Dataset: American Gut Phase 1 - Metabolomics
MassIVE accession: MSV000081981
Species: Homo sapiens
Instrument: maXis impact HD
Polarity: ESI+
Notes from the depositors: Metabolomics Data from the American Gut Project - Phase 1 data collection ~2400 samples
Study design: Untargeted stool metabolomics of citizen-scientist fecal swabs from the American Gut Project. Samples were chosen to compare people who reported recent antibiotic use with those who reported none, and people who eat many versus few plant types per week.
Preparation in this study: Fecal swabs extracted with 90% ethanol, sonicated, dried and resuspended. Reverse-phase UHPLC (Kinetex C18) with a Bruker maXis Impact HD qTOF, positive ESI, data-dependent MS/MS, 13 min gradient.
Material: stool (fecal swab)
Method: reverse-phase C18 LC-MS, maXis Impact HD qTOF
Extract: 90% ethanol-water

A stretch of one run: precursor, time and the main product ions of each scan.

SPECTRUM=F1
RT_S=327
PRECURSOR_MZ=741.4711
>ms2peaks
113.065;11
199.141;12
212.051;11
357.281;21
413.245;26
415.283;100
416.286;16
417.284;10
431.248;15
433.282;16
449.250;12
470.156;12
489.228;12
496.282;11
651.295;9
660.851;10
739.318;28
739.423;13

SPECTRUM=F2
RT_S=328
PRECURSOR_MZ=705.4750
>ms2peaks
161.131;5
175.147;4
177.132;3
195.139;4
202.166;3
210.158;2
215.180;3
221.150;4
243.209;2
247.169;4
261.185;4
339.271;8
340.272;3
357.148;2
357.277;100
358.282;33
359.284;3
375.290;12

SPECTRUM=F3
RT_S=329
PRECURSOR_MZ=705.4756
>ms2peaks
121.103;6
149.133;3
161.129;3
187.144;3
229.191;5
243.207;3
247.170;4
301.223;3
321.259;5
339.270;4
340.274;3
345.199;4
355.259;3
357.278;100
358.279;24
359.287;7
375.289;12
376.285;3

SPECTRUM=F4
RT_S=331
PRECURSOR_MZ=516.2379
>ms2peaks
184.075;5
250.106;37
251.107;9
251.125;7
276.120;24
277.129;5
290.133;5
292.152;6
306.131;5
354.151;22
362.158;6
380.127;8
396.197;100
397.199;17
398.236;5
422.173;21
423.183;5
516.234;13

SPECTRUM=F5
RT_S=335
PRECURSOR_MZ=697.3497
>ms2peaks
111.043;8
124.084;8
137.083;8
184.075;7
199.154;8
223.154;6
253.115;7
277.085;7
349.184;16
357.140;16
367.192;7
371.163;100
372.173;22
414.263;7
479.259;14
530.622;7
586.258;6
694.341;7

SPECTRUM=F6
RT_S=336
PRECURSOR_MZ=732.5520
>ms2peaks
109.100;27
117.092;58
131.070;22
171.117;24
173.125;24
175.134;43
201.091;33
211.120;21
219.121;24
231.132;23
241.883;23
266.144;21
278.985;23
422.204;24
490.234;23
671.356;22
692.447;24
732.541;100

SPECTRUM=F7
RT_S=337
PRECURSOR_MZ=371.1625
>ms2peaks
99.027;7
99.115;7
123.117;8
125.139;14
144.084;7
173.135;6
217.155;6
230.107;10
242.089;7
251.192;7
267.194;8
277.194;6
328.198;7
347.199;6
349.012;8
353.263;7
355.263;10
371.165;100

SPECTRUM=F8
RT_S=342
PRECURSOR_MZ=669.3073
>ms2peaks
161.135;7
190.138;7
230.173;6
287.200;9
298.312;6
427.236;6
487.256;6
489.247;10
547.291;11
549.270;8
551.271;6
585.222;6
607.308;29
609.292;39
611.289;6
638.395;6
667.332;81
669.313;100

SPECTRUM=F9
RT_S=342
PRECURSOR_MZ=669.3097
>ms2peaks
157.104;12
160.122;9
185.129;11
228.180;10
287.198;8
288.204;8
369.203;11
429.226;8
487.256;10
489.230;9
489.262;11
547.293;14
549.272;18
607.312;17
609.285;20
610.305;11
667.332;100
669.313;89

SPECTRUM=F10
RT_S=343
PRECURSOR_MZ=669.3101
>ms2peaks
89.056;19
133.089;8
155.096;18
228.070;8
229.130;7
429.226;13
489.254;14
491.691;8
547.279;14
548.296;13
549.266;8
606.120;10
607.304;13
609.283;42
610.242;8
613.350;8
667.327;100
669.314;98

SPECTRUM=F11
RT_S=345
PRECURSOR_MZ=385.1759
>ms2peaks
135.122;7
162.082;6
197.128;5
207.144;8
222.973;6
339.221;5
342.216;11
345.202;5
347.002;4
360.228;14
367.202;5
367.268;5
383.248;13
383.295;5
385.174;100

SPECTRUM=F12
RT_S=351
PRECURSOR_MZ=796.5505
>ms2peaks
101.059;4
107.086;3
147.120;3
175.133;3
232.240;4
346.245;4
354.198;3
385.184;3
613.364;3
685.355;3
737.403;4
754.946;4
776.542;3
789.438;3
793.542;4
793.607;4
794.938;3
796.547;100

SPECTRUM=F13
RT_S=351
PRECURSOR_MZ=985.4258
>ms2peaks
147.120;12
197.098;16
209.065;9
223.110;10
371.158;12
472.746;10
499.169;10
551.282;10
563.296;10
643.312;9
644.017;11
865.411;10
913.585;12
915.466;10
925.408;20
982.604;9
983.485;13
985.429;100

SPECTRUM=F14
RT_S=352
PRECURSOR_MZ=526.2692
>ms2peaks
121.099;17
123.118;12
161.129;8
203.180;49
214.081;8
232.123;9
285.183;9
345.205;33
405.225;69
454.197;10
459.158;9
463.267;10
464.266;13
465.243;97
466.247;26
523.287;46
524.296;26
526.272;100

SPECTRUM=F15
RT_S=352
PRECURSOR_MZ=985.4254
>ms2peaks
133.102;9
218.119;10
234.132;8
323.135;9
337.209;12
364.232;13
385.182;11
412.250;9
483.255;8
644.015;10
890.932;8
923.443;11
925.335;8
925.409;20
981.316;8
982.460;9
983.438;33
985.430;100

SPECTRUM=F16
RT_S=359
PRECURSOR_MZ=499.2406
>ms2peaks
104.106;3
120.044;4
184.072;32
237.092;5
238.104;13
320.138;7
321.149;3
338.154;21
339.158;6
346.120;4
380.202;54
381.205;14
406.186;15
485.314;4
496.341;45
497.267;16
497.343;21
499.238;100

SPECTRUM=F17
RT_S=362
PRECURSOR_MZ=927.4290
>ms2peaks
133.103;11
169.099;12
278.200;11
306.225;14
627.308;14
685.356;30
747.360;16
801.452;11
805.388;11
807.391;14
865.438;13
867.376;26
867.420;30
868.409;18
924.468;12
925.378;11
925.435;83
927.422;100

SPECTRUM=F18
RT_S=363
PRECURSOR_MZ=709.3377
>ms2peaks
89.059;14
121.096;10
161.134;11
168.151;9
285.703;15
364.906;10
385.210;10
407.233;9
409.227;15
469.261;23
484.868;10
529.283;19
649.329;28
650.316;14
666.921;13
707.307;12
707.355;17
709.344;100

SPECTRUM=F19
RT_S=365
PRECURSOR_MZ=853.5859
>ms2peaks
89.062;3
117.090;4
146.100;4
184.070;2
425.138;2
435.258;3
565.278;3
618.145;3
673.310;3
683.356;3
701.399;3
734.366;3
793.446;3
795.384;3
850.541;3
851.452;4
851.562;3
853.588;100

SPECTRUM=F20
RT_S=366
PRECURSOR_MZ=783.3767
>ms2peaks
125.134;10
177.086;12
177.113;15
287.036;12
342.248;11
374.229;11
481.300;11
483.267;12
541.272;11
601.342;16
603.313;15
721.370;12
723.347;30
724.362;18
779.388;18
781.394;79
781.668;12
783.376;100

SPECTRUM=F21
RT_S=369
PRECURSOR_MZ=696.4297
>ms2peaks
87.042;31
89.060;56
133.085;59
177.111;61
188.101;33
199.125;25
255.211;40
315.236;24
333.203;28
397.235;25
457.250;36
517.278;32
577.296;42
635.344;32
637.317;71
638.329;31
694.775;64
696.423;100

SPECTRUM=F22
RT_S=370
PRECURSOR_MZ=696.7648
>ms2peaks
89.060;65
121.063;27
124.080;22
133.085;100
166.093;27
177.113;50
210.121;22
254.142;19
291.228;22
517.273;22
577.321;18
637.324;42
638.330;19
689.108;17
689.428;24
694.779;37
695.114;65
696.764;87

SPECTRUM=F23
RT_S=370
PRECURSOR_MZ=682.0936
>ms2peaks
85.100;19
89.059;41
121.066;19
131.072;16
133.087;75
144.077;23
166.089;19
177.112;56
188.101;20
221.140;15
247.203;15
291.227;22
407.200;19
674.420;15
678.782;20
680.099;51
680.433;54
682.084;100

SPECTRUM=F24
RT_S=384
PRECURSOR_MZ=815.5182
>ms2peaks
133.085;3
177.112;2
187.111;1
380.252;1
435.226;1
479.243;2
751.369;2
811.393;2
811.428;3
811.482;2
811.560;5
812.415;6
812.447;5
812.588;2
813.023;2
813.421;2
813.527;2
815.513;100

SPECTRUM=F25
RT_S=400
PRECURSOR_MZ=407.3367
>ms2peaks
89.057;63
109.107;19
111.116;18
113.131;11
121.066;13
133.084;100
177.106;34
195.125;36
239.151;87
240.156;23
245.223;16
289.221;17
297.259;18
346.749;17
349.235;49
349.674;12
405.230;12
407.332;73

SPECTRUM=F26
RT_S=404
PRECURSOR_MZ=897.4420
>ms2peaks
129.068;5
177.108;4
477.289;4
535.343;4
537.320;6
657.365;10
715.395;7
716.427;5
775.434;6
777.431;5
778.413;12
835.447;6
837.419;15
839.489;5
894.539;6
895.470;38
895.593;25
897.445;100

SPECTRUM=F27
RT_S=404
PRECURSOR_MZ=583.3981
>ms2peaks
83.087;4
87.044;4
89.059;4
90.064;5
133.086;9
144.074;6
166.089;5
221.139;5
401.265;12
461.286;16
462.293;7
521.305;23
522.308;7
522.340;4
571.909;4
574.383;5
580.348;4
581.330;100

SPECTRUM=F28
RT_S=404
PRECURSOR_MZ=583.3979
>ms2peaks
89.060;5
133.084;10
146.093;6
161.132;5
177.113;11
188.105;4
254.143;5
271.258;5
341.244;4
401.267;12
461.284;23
462.287;6
521.307;20
522.313;5
574.370;6
581.328;100
581.417;4
583.392;6

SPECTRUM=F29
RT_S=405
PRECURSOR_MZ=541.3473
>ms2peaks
89.060;7
133.085;13
144.074;6
166.088;4
177.113;11
188.105;5
210.115;5
221.139;5
232.129;4
254.144;5
439.253;5
530.356;7
530.864;10
531.367;3
538.819;4
538.870;10
539.368;9
541.347;100

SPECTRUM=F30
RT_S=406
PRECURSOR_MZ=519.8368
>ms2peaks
89.058;15
117.091;7
133.085;22
144.078;8
166.089;11
177.112;14
188.104;8
210.115;7
232.131;7
254.147;9
323.226;7
417.743;10
508.335;13
508.838;17
516.831;6
517.365;7
517.860;9
519.835;100

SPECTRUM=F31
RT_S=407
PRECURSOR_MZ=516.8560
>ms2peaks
81.029;25
89.059;65
117.089;57
133.085;100
166.087;25
177.112;30
188.103;21
199.126;17
210.116;27
232.130;53
239.149;21
417.233;47
417.741;31
508.343;71
508.844;48
509.345;22
515.313;17
516.854;62

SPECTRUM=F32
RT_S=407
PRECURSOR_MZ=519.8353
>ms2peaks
80.054;8
85.100;9
89.058;19
102.067;7
133.084;24
177.113;23
188.102;9
221.138;11
232.126;7
254.137;8
314.209;6
417.745;12
504.180;6
508.348;9
516.854;11
517.359;12
517.850;8
519.834;100

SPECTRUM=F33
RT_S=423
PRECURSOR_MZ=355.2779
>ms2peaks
77.008;4
97.104;2
109.092;3
113.082;3
129.068;3
131.084;3
149.089;3
154.037;2
161.098;2
193.085;3
230.144;2
233.183;3
240.223;2
295.272;3
297.288;3
331.303;8
345.281;3
355.282;100

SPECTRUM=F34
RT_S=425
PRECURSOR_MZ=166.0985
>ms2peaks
82.066;7
83.059;5
120.083;15
124.085;31
125.071;6
125.089;8
166.096;100

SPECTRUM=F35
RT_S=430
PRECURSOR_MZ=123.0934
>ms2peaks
123.073;24
123.091;100

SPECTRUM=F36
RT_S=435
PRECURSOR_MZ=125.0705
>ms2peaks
83.063;100

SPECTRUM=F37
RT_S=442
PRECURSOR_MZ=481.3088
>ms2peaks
80.053;3
89.058;19
133.086;15
166.091;4
177.110;5
178.123;4
188.102;3
222.150;4
282.191;3
283.168;4
283.264;56
284.265;6
340.190;3
362.224;3
377.218;3
409.191;3
479.404;5
481.308;100

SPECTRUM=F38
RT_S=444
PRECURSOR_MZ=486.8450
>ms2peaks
85.099;50
89.058;100
117.093;20
133.086;94
144.078;79
166.085;22
177.110;26
188.103;38
199.123;23
221.137;23
232.127;28
283.263;21
373.217;32
373.730;24
478.333;34
478.828;27
481.267;21
486.845;26

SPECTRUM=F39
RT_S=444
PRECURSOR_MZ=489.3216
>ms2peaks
78.963;4
85.100;3
89.062;6
133.085;6
134.087;3
177.114;4
188.105;7
210.108;4
232.126;2
254.148;8
271.151;2
293.221;7
373.175;2
373.216;8
478.334;5
479.358;3
487.322;7
489.324;100

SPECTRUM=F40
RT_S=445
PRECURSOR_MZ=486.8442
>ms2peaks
83.087;25
87.047;25
89.059;100
117.089;23
133.085;78
144.078;17
166.093;52
177.112;33
188.101;35
189.100;15
210.102;14
359.763;24
373.218;40
373.729;15
478.328;65
478.824;26
479.340;20
481.270;16

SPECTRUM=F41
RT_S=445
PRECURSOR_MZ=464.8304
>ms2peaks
85.103;42
89.058;100
97.096;27
100.117;20
133.085;49
144.076;39
166.092;45
175.140;23
177.109;29
199.123;24
205.122;18
232.130;46
263.937;19
271.209;19
307.172;31
340.200;18
351.202;31
456.828;28

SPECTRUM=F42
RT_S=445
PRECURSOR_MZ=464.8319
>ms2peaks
83.088;22
85.100;48
89.059;100
98.985;32
113.130;29
124.077;19
139.030;22
166.087;54
177.112;19
221.140;20
239.195;20
283.172;23
293.217;21
340.201;20
351.200;73
352.212;36
377.215;19
456.312;45

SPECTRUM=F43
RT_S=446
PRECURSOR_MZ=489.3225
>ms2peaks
89.058;6
113.134;6
133.084;9
179.132;6
211.247;10
215.992;6
224.094;6
232.138;6
276.143;6
293.724;8
300.289;5
331.183;8
373.209;5
413.287;6
478.354;6
486.844;7
487.323;12
489.317;100

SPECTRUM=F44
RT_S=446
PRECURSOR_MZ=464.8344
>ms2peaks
88.050;39
89.061;100
118.098;47
133.083;69
166.092;61
197.106;34
219.122;46
239.190;34
241.131;37
283.264;37
351.144;43
351.200;39
359.268;43
414.270;41
421.234;45
456.308;59
456.339;58
456.377;49

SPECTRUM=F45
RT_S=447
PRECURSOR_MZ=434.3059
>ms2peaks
85.105;19
97.099;9
98.985;100
133.083;14
144.075;9
151.076;11
155.017;12
167.151;14
168.067;8
229.994;10
243.152;11
283.261;22
289.169;8
294.726;9
329.186;8
355.280;9
359.257;12
409.288;11

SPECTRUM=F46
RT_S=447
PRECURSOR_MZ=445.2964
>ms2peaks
83.088;3
89.058;5
99.107;4
102.062;3
111.075;4
133.083;4
137.103;3
155.095;9
221.136;10
244.174;4
262.259;5
329.188;4
329.698;5
434.300;3
442.436;3
443.297;6
443.320;4
445.296;100

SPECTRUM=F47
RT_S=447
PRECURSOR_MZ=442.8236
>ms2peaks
85.090;52
89.060;98
95.087;47
118.090;43
123.115;52
133.079;100
149.097;40
149.115;67
151.144;42
177.111;85
188.081;42
223.204;48
233.229;45
381.291;92
404.832;40
425.342;43
429.352;62
440.350;50

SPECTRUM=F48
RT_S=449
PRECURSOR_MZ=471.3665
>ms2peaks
80.055;9
81.032;7
97.063;6
132.079;9
135.079;7
144.080;8
240.272;7
253.134;6
283.805;6
309.279;9
371.253;7
382.119;7
399.271;6
426.404;7
432.971;6
468.364;6
469.329;14
471.362;100

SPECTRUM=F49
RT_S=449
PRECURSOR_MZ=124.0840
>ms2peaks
80.048;3
83.062;5
124.087;100

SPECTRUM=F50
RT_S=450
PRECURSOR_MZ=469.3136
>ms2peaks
109.101;4
135.121;5
146.091;6
194.943;4
213.222;4
225.060;5
303.138;4
308.841;3
340.311;7
407.285;4
412.317;9
449.377;4
449.407;4
451.311;4
466.533;4
467.301;10
467.333;6
469.316;100

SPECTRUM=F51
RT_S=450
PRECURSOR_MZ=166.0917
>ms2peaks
84.043;11
108.039;10
124.016;16
124.087;100
142.969;12
148.087;38
149.073;12

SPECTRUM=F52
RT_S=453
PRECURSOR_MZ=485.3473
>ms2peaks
81.071;3
97.105;6
113.058;3
115.070;3
133.086;5
149.075;3
202.172;3
268.218;3
295.272;2
350.283;2
367.290;4
385.267;3
418.991;4
427.337;5
428.350;3
476.859;4
482.413;4
485.348;100

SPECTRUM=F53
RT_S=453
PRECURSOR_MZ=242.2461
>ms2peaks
81.069;10
85.101;8
98.094;8
112.112;9
143.087;10
171.076;6
189.126;7
224.243;11
225.039;8
226.986;9
242.247;100

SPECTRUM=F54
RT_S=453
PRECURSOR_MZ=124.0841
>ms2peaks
83.059;5
84.041;2
84.080;3
119.951;2
124.086;100

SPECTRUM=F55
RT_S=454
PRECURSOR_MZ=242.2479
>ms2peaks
85.104;6
95.088;3
97.026;4
149.110;4
242.245;100

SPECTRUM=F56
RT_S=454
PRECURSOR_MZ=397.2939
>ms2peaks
91.050;8
95.083;9
111.078;9
149.092;5
209.201;5
211.862;12
282.291;6
395.436;4
397.289;100

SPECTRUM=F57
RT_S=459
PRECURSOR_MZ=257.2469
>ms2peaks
75.045;7
79.053;6
85.100;11
109.105;8
113.132;6
115.067;7
117.089;5
127.147;6
132.110;5
146.084;8
149.134;7
173.146;6
186.097;5
187.150;6
188.070;6
190.057;6
201.186;6
257.249;100

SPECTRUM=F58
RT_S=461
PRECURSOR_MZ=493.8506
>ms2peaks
89.058;33
97.101;29
98.982;33
107.073;33
116.086;37
124.081;100
152.999;34
175.133;55
218.205;32
219.204;39
254.149;51
283.262;30
300.234;37
315.723;45
322.234;34
373.215;67
457.074;36
485.845;71

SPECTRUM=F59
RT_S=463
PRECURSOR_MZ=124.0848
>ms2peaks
82.066;2
83.061;1
107.058;2
116.973;1
124.086;100

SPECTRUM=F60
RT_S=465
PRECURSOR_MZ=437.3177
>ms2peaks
98.984;100
116.994;5
377.260;2
435.316;4

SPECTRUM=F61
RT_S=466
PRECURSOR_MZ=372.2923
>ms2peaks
100.061;6
115.022;24
173.104;6
183.035;8
231.061;6
240.268;98
241.273;13
263.230;5
280.255;6
283.026;6
292.293;8
298.276;9
305.875;6
309.269;14
312.317;6
338.308;10
355.278;9
372.292;100

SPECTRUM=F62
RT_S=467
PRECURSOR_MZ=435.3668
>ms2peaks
85.102;4
95.082;7
98.983;100
116.992;18
119.086;9
125.133;6
195.119;7
197.017;6
198.988;6
236.152;5
267.163;5
289.225;10
292.138;5
297.289;7
355.285;4
377.298;9
397.286;5
429.270;5

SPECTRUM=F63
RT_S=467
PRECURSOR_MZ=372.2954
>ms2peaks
87.025;7
88.030;5
90.046;5
104.052;5
115.024;5
133.029;8
136.045;5
147.115;6
240.266;67
241.272;13
271.096;4
272.245;5
276.285;5
285.006;4
294.320;6
298.268;8
326.284;6
372.292;100

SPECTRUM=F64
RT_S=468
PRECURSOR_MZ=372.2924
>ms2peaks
89.036;5
105.066;4
225.047;4
240.203;6
240.270;63
241.212;5
241.267;8
260.194;7
263.248;6
280.288;5
281.300;5
285.010;12
293.163;5
309.271;8
331.312;4
355.072;9
355.293;4
372.291;100

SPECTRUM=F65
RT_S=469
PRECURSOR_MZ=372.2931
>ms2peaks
85.015;9
104.051;7
115.022;5
130.083;5
133.034;5
162.911;5
240.266;67
241.273;10
271.207;6
284.814;4
284.976;6
326.287;8
357.060;8
361.323;5
370.265;5
370.301;5
370.359;4
372.294;100

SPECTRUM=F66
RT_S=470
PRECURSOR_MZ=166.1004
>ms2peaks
124.086;100
125.072;5
144.984;5
166.098;94

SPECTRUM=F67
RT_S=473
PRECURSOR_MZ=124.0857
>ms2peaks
80.049;1
84.044;2
124.086;100

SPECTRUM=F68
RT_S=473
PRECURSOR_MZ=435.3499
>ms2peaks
98.983;100
116.996;10
163.098;4
195.072;5
232.999;4
263.840;5
265.062;4
267.169;14
310.311;3
375.198;4

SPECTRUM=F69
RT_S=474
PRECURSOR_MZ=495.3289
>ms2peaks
87.046;7
89.061;8
91.075;3
98.983;5
98.999;3
104.112;3
124.083;3
131.069;6
133.085;22
155.095;3
175.139;3
177.109;8
272.192;3
311.294;58
312.295;8
441.277;4
493.349;4
495.323;100

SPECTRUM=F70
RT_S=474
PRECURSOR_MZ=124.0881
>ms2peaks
83.058;3
124.086;100

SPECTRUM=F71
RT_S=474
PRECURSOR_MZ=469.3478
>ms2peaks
89.058;7
109.098;6
127.147;6
137.129;5
150.143;7
187.043;5
204.122;7
229.041;5
235.962;5
289.154;7
289.306;7
311.293;10
436.232;6
440.836;6
450.376;6
467.311;8
467.366;11
469.351;100

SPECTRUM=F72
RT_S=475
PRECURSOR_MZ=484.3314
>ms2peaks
83.084;6
109.099;5
117.089;6
118.087;7
120.080;5
166.090;12
173.148;5
189.161;6
250.177;5
267.269;11
289.164;5
311.177;8
311.293;100
312.296;16
377.242;6
467.366;6
469.356;10
482.347;15

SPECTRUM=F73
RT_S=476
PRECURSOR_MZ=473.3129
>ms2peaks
89.058;9
98.983;4
124.081;6
133.083;13
155.099;9
177.109;5
221.127;5
248.017;4
268.270;3
287.188;6
303.130;4
311.294;72
312.302;5
324.318;5
364.172;4
417.197;3
471.349;15
473.312;100

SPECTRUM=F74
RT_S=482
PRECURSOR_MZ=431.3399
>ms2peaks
98.107;3
98.983;6
100.989;3
105.072;2
120.080;10
147.067;3
149.059;3
165.162;3
166.088;9
190.893;3
198.992;2
238.108;3
255.873;2
270.892;3
310.088;3
311.294;100
312.299;13
387.331;2
